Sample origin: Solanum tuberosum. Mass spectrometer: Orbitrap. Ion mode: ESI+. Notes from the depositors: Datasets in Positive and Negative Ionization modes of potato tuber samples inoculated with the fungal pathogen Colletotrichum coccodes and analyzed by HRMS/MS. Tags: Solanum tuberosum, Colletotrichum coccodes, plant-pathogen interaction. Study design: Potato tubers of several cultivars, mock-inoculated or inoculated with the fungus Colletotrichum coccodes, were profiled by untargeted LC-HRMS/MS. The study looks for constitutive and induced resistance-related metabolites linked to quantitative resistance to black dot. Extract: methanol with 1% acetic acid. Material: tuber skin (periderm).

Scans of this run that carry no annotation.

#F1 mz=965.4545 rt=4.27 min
412.224 0.05, 440.220 0.09, 458.230 1.00, 486.225 0.13, 502.219 0.97

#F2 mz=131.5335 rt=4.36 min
86.097 0.11, 88.005 0.83, 97.010 1.00, 106.015 0.11, 111.020 0.03, 115.964 0.23, 116.972 0.09

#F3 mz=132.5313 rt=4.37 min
86.097 0.13, 88.005 0.05, 88.022 0.08, 89.002 0.65, 97.010 0.09, 98.008 1.00, 101.011 0.03, 107.013 0.11, 115.964 0.03, 117.960 0.22, 118.968 0.09, 122.019 0.04

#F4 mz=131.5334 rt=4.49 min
78.999 0.03, 86.097 0.09, 88.005 0.81, 97.010 1.00, 106.015 0.11, 111.020 0.04, 115.964 0.23, 116.972 0.09

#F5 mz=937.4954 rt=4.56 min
428.256 0.06, 444.250 1.00, 472.248 0.34, 488.240 0.72

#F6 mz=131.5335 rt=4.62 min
86.097 0.07, 88.005 0.75, 97.010 1.00, 106.015 0.10, 111.020 0.03, 115.964 0.23, 116.972 0.09

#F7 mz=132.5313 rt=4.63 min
79.997 0.03, 86.097 0.10, 88.005 0.07, 88.022 0.05, 89.003 0.67, 97.010 0.12, 98.008 1.00, 100.014 0.03, 107.013 0.13, 115.964 0.04, 117.960 0.21, 118.967 0.06

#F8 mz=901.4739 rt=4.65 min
91.969 0.04, 426.240 0.19, 454.234 0.57, 470.230 1.00

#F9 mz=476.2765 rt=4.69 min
103.877 0.01, 120.966 0.01, 195.003 0.02, 212.068 0.19, 287.197 0.12, 313.273 0.03, 356.829 0.01, 433.231 0.06, 476.277 1.00

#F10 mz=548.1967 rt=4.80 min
56.966 0.09, 85.077 1.00, 91.963 0.03, 218.049 0.04, 350.142 0.22, 368.153 0.46, 458.198 0.17, 476.210 0.18, 504.205 0.39

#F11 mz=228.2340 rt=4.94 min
55.936 0.06, 57.071 0.03, 60.046 0.04, 105.936 0.04, 116.953 0.11, 117.961 0.06, 118.969 0.17, 119.976 0.41, 123.947 0.04, 128.952 0.09, 134.963 0.06, 135.946 0.04, 135.971 0.05, 142.992 0.07, 145.955 0.03, 146.963 0.05, 163.942 0.14, 163.966 0.36, 181.952 0.21, 181.977 0.11, 186.958 0.05, 228.234 1.00

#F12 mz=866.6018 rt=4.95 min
72.046 0.05, 72.082 0.08, 86.098 0.06, 91.970 0.03, 100.113 1.00, 128.108 0.34, 156.103 0.17, 199.182 0.07, 227.177 0.09, 241.193 0.03, 340.263 0.04, 410.267 0.12, 428.275 0.04, 467.363 0.04, 509.338 0.04, 527.347 0.05, 654.449 0.05, 866.605 0.23

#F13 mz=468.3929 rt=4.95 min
57.071 0.17, 71.087 0.13, 89.061 1.00, 107.898 0.06, 108.067 0.06, 133.087 0.38, 177.115 0.09, 251.298 0.06, 283.176 0.60, 451.366 0.25, 468.398 0.11

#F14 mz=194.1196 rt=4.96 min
58.067 0.23, 107.051 0.06, 113.073 0.02, 135.045 0.75, 147.891 0.03, 194.119 1.00

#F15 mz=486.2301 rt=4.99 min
316.170 0.06, 350.175 0.05, 351.183 0.06, 372.198 0.23, 442.239 1.00, 486.224 0.46

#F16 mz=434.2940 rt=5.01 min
54.966 0.04, 90.975 0.04, 91.055 0.10, 110.128 0.05, 126.984 0.04, 194.080 0.06, 221.129 0.05, 236.915 0.04, 274.940 0.04, 327.854 0.04, 388.283 0.06, 416.281 0.27, 434.291 1.00

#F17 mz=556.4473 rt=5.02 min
57.071 0.23, 59.050 0.04, 71.087 0.23, 73.066 0.05, 85.102 0.21, 87.046 0.07, 89.061 1.00, 133.087 0.43, 177.114 0.13, 180.978 0.05, 234.115 0.05, 271.296 0.05, 371.231 0.17, 453.198 0.05, 465.319 0.06, 539.421 0.39, 556.450 0.34

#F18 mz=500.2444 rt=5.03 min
365.197 0.04, 456.254 1.00, 500.245 0.35

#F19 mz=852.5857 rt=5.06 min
72.046 0.04, 86.098 0.05, 100.113 1.00, 128.108 0.27, 156.103 0.15, 199.181 0.05, 224.166 0.03, 227.177 0.04, 241.192 0.06, 382.235 0.11, 467.359 0.04, 495.319 0.04, 513.330 0.05, 640.431 0.07, 834.566 0.03, 852.589 0.27

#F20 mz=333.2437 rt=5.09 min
57.071 0.17, 69.071 1.00, 83.087 0.23, 93.071 0.04, 109.097 0.05, 125.133 0.15, 191.107 0.06, 315.233 0.39, 333.245 0.09

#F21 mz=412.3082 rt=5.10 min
55.056 0.10, 57.071 0.06, 69.071 0.19, 71.087 0.04, 81.071 0.03, 83.087 0.19, 96.082 0.06, 97.103 0.14, 108.083 0.07, 111.118 0.05, 126.093 0.23, 144.103 0.04, 154.088 0.11, 155.072 0.03, 172.099 0.46, 190.109 0.25, 394.299 1.00, 412.310 0.36

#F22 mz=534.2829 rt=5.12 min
60.931 0.04, 91.970 0.12, 108.053 0.04, 230.204 0.05, 270.263 0.05, 366.204 0.05, 367.211 0.09, 405.309 0.04, 458.266 1.00, 490.297 0.07, 534.284 0.53

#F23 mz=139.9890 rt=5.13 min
56.966 0.03, 57.936 0.23, 58.030 0.04, 74.098 0.27, 98.073 0.56, 98.986 0.04, 99.057 0.16, 116.973 1.00, 122.073 0.20, 139.989 0.03

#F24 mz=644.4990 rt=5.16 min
57.071 0.03, 71.087 0.04, 87.045 0.06, 89.061 1.00, 107.072 0.05, 133.087 0.43, 177.113 0.09, 459.284 0.21, 644.501 0.27

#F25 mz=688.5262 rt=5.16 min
56.894 0.05, 67.933 0.05, 87.045 0.11, 89.061 1.00, 133.087 0.44, 177.113 0.12, 192.923 0.05, 318.249 0.06, 463.683 0.07, 503.309 0.28, 560.446 0.07, 688.529 0.30

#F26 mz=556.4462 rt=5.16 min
57.071 0.11, 71.087 0.09, 85.102 0.03, 87.045 0.04, 89.061 1.00, 107.071 0.04, 133.087 0.40, 177.113 0.12, 371.229 0.29, 539.417 0.08, 556.447 0.19

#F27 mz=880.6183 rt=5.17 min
72.046 0.06, 72.082 0.05, 86.098 0.06, 100.113 1.00, 128.108 0.33, 156.103 0.18, 199.182 0.06, 227.177 0.06, 241.193 0.05, 340.262 0.04, 410.268 0.14, 428.279 0.04, 467.362 0.07, 668.464 0.05, 880.618 0.19

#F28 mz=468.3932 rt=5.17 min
89.061 1.00, 91.057 0.05, 91.963 0.06, 100.113 0.10, 107.072 0.04, 122.088 0.04, 133.087 0.48, 177.112 0.05, 262.132 0.04, 283.177 0.50, 451.368 0.08, 468.391 0.07

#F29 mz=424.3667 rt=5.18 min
89.061 1.00, 107.072 0.04, 133.087 0.51, 151.098 0.03, 177.113 0.07, 195.124 0.05, 239.151 0.78, 407.340 0.07

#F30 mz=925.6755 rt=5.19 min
72.046 0.05, 72.082 0.05, 86.098 0.06, 100.113 1.00, 128.108 0.31, 156.103 0.19, 199.182 0.07, 224.166 0.03, 227.177 0.06, 241.193 0.07, 340.261 0.05, 384.250 0.03, 410.268 0.16, 428.277 0.04, 467.363 0.07, 523.351 0.04, 541.362 0.04, 668.466 0.04, 880.618 0.42

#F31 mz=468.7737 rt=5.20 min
58.066 0.04, 72.082 0.04, 83.050 0.06, 86.098 0.12, 89.061 1.00, 100.113 0.52, 107.071 0.03, 133.087 0.45, 177.114 0.08, 224.167 0.08, 283.177 0.66, 410.230 0.03, 445.768 0.04, 446.764 0.04, 451.364 0.04, 459.768 0.05, 468.773 0.53

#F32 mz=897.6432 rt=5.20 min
72.046 0.05, 72.082 0.04, 86.098 0.07, 100.113 1.00, 128.108 0.32, 156.103 0.19, 199.182 0.06, 227.177 0.06, 241.193 0.06, 340.263 0.05, 410.268 0.17, 428.279 0.04, 467.363 0.08, 523.353 0.04, 541.366 0.04, 668.464 0.04, 880.618 0.44

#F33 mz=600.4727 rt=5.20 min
87.045 0.05, 89.061 1.00, 133.087 0.45, 177.113 0.10, 415.257 0.35, 600.473 0.17

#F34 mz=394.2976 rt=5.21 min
55.056 0.08, 57.071 0.07, 67.055 0.03, 69.071 0.22, 70.066 0.04, 71.087 0.04, 81.071 0.03, 83.087 0.17, 87.045 0.03, 89.061 0.06, 96.083 0.02, 97.102 0.10, 108.082 0.06, 111.118 0.02, 126.093 0.19, 136.077 0.03, 154.087 0.07, 163.097 0.03, 172.098 0.37, 195.123 0.05, 376.289 0.02, 394.298 1.00

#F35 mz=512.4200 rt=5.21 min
89.061 1.00, 133.087 0.48, 177.114 0.11, 327.204 0.50, 495.393 0.03, 512.419 0.11

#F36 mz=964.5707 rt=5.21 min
85.077 0.14, 100.113 0.06, 114.037 0.03, 135.950 0.03, 192.907 0.04, 219.102 0.05, 223.174 0.03, 282.856 0.03, 427.265 0.08, 579.355 0.08, 594.358 0.03, 622.392 0.24, 679.408 0.10, 790.482 0.33, 874.538 1.00, 889.887 0.04

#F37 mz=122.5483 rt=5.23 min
56.966 0.58, 70.014 0.03, 79.019 0.70, 88.024 1.00, 97.030 0.10

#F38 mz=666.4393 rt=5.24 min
60.082 0.04, 86.098 0.20, 125.001 0.10, 184.075 1.00, 666.439 0.18

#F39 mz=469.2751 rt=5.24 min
58.066 0.07, 72.082 0.06, 83.051 0.09, 86.098 0.20, 89.061 1.00, 90.064 0.19, 100.113 0.94, 101.117 0.04, 107.071 0.04, 133.087 0.37, 134.090 0.14, 177.113 0.10, 224.166 0.14, 283.177 0.34, 284.181 0.37, 446.762 0.04, 452.370 0.07, 454.773 0.04, 455.276 0.04, 459.768 0.04, 460.269 0.05, 469.273 0.41

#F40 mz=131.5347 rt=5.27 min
86.098 0.04, 88.006 0.66, 97.011 1.00, 106.016 0.14, 115.965 0.22, 116.973 0.07

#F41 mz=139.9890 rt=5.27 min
56.966 0.04, 57.936 0.20, 58.030 0.09, 71.062 0.04, 74.098 0.07, 98.073 0.63, 98.963 0.04, 98.985 0.06, 99.057 0.16, 116.973 1.00, 122.072 0.29, 139.989 0.04

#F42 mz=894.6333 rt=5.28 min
86.098 0.13, 87.890 0.06, 100.113 1.00, 128.108 0.35, 156.103 0.21, 195.037 0.05, 212.934 0.06, 215.196 0.06, 241.193 0.11, 383.430 0.07, 410.267 0.16, 481.376 0.14, 781.913 0.07, 894.631 0.19

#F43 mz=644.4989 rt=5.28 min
57.071 0.06, 71.087 0.06, 85.102 0.03, 87.045 0.08, 89.061 1.00, 107.072 0.05, 133.087 0.42, 177.114 0.10, 459.283 0.26, 627.470 0.05, 644.500 0.25

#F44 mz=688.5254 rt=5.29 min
57.071 0.12, 71.087 0.13, 87.045 0.13, 89.061 1.00, 102.935 0.05, 133.087 0.45, 134.849 0.06, 177.114 0.09, 272.303 0.05, 416.138 0.06, 485.520 0.06, 503.309 0.25, 583.435 0.06, 671.502 0.09, 688.526 0.40

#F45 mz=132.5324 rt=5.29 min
86.098 0.07, 88.006 0.05, 88.023 0.04, 89.003 0.73, 97.011 0.11, 98.009 1.00, 101.012 0.03, 107.014 0.12, 115.966 0.04, 117.961 0.22, 118.969 0.10

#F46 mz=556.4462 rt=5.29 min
71.087 0.05, 85.102 0.03, 87.045 0.04, 89.061 1.00, 133.087 0.42, 177.113 0.12, 371.230 0.43, 539.417 0.03, 556.446 0.18

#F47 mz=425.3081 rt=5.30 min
69.071 0.53, 83.087 0.17, 89.061 1.00, 90.064 0.27, 95.087 0.12, 133.087 0.37, 134.090 0.17, 209.133 0.12, 239.151 0.65, 240.155 0.50, 314.889 0.09, 365.197 0.16, 389.283 0.12, 407.298 0.19, 408.343 0.16, 425.305 0.46

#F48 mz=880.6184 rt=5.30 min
72.046 0.06, 72.082 0.05, 86.098 0.07, 100.113 1.00, 128.108 0.29, 156.103 0.18, 199.182 0.05, 227.176 0.05, 241.193 0.06, 340.261 0.05, 384.252 0.03, 410.268 0.16, 428.278 0.03, 467.362 0.09, 523.355 0.04, 668.466 0.08, 880.619 0.26

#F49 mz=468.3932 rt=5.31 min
57.071 0.05, 71.087 0.04, 89.061 1.00, 100.113 0.03, 107.071 0.04, 133.087 0.43, 177.113 0.11, 283.177 0.55, 451.365 0.10, 468.392 0.06

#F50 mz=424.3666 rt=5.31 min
57.071 0.08, 71.087 0.07, 85.102 0.05, 89.061 1.00, 107.071 0.04, 133.087 0.44, 151.097 0.04, 177.113 0.05, 195.124 0.04, 239.150 0.70, 407.339 0.16

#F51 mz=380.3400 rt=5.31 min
57.071 0.14, 71.087 0.09, 85.102 0.07, 89.061 1.00, 107.071 0.10, 133.087 0.31, 151.098 0.04, 195.124 0.65, 363.312 0.22

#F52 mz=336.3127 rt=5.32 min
57.071 0.30, 71.087 0.21, 85.102 0.12, 89.061 1.00, 107.072 0.04, 111.119 0.03, 133.087 0.14, 151.097 0.84, 235.966 0.03, 319.285 0.36

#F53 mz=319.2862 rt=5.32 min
57.071 0.35, 69.071 0.04, 71.087 0.26, 85.102 0.10, 89.061 1.00, 97.103 0.05, 107.071 0.06, 113.134 0.04, 133.087 0.12, 135.081 0.03, 151.097 0.41

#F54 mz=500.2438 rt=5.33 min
109.066 0.16, 128.878 0.03, 224.106 0.06, 316.170 0.06, 333.171 0.04, 424.227 1.00, 456.252 0.12, 472.508 0.03, 500.243 0.68

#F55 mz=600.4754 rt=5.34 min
57.071 0.09, 71.087 0.09, 73.066 0.04, 85.102 0.07, 87.045 0.06, 89.061 1.00, 107.071 0.04, 133.087 0.42, 177.113 0.12, 415.257 0.23, 583.443 0.05, 600.474 0.18

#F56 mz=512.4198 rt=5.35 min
57.071 0.12, 71.087 0.10, 85.103 0.06, 89.061 1.00, 107.072 0.03, 133.087 0.42, 177.114 0.10, 327.203 0.35, 495.393 0.17, 512.419 0.11

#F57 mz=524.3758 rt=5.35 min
56.054 0.03, 57.990 0.03, 60.082 0.08, 82.952 0.04, 86.098 0.36, 104.108 0.94, 109.066 0.11, 125.001 0.18, 143.822 0.04, 184.075 1.00, 244.111 0.04, 309.177 0.04, 465.094 0.04, 506.361 0.05, 524.376 0.50

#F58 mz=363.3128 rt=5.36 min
57.071 0.23, 69.071 0.06, 71.040 0.03, 71.087 0.22, 85.102 0.17, 89.061 1.00, 97.101 0.03, 107.071 0.08, 133.087 0.29, 151.098 0.07, 177.113 0.06, 195.124 0.41, 336.706 0.04, 363.312 0.23

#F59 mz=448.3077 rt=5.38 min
74.061 0.05, 91.970 0.13, 100.113 0.06, 111.006 0.06, 152.861 0.05, 203.182 0.06, 270.971 0.05, 430.296 0.11, 448.307 1.00

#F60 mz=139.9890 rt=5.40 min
57.936 0.18, 58.030 0.06, 74.098 0.14, 98.073 0.52, 99.057 0.13, 116.973 1.00, 122.072 0.23, 139.989 0.03

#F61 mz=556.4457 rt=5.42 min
57.071 0.03, 59.050 0.03, 87.045 0.06, 89.061 1.00, 107.072 0.04, 133.087 0.51, 177.113 0.12, 371.230 0.53, 539.415 0.04, 556.445 0.22

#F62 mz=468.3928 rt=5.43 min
57.071 0.06, 71.087 0.05, 85.102 0.03, 87.045 0.03, 89.061 1.00, 107.071 0.03, 133.087 0.45, 177.113 0.11, 283.177 0.63, 451.366 0.13, 468.399 0.07

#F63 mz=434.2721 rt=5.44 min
91.055 0.35, 93.071 0.08, 105.071 0.11, 119.087 0.51, 120.082 0.39, 133.102 0.23, 145.102 0.13, 172.077 0.07, 174.092 0.29, 175.100 0.07, 221.134 0.07, 249.130 0.07, 266.156 0.44, 269.192 0.09, 280.172 0.07, 292.171 0.19, 310.182 0.10, 371.240 0.07, 388.265 0.10, 398.249 0.12, 416.261 1.00, 434.272 0.59
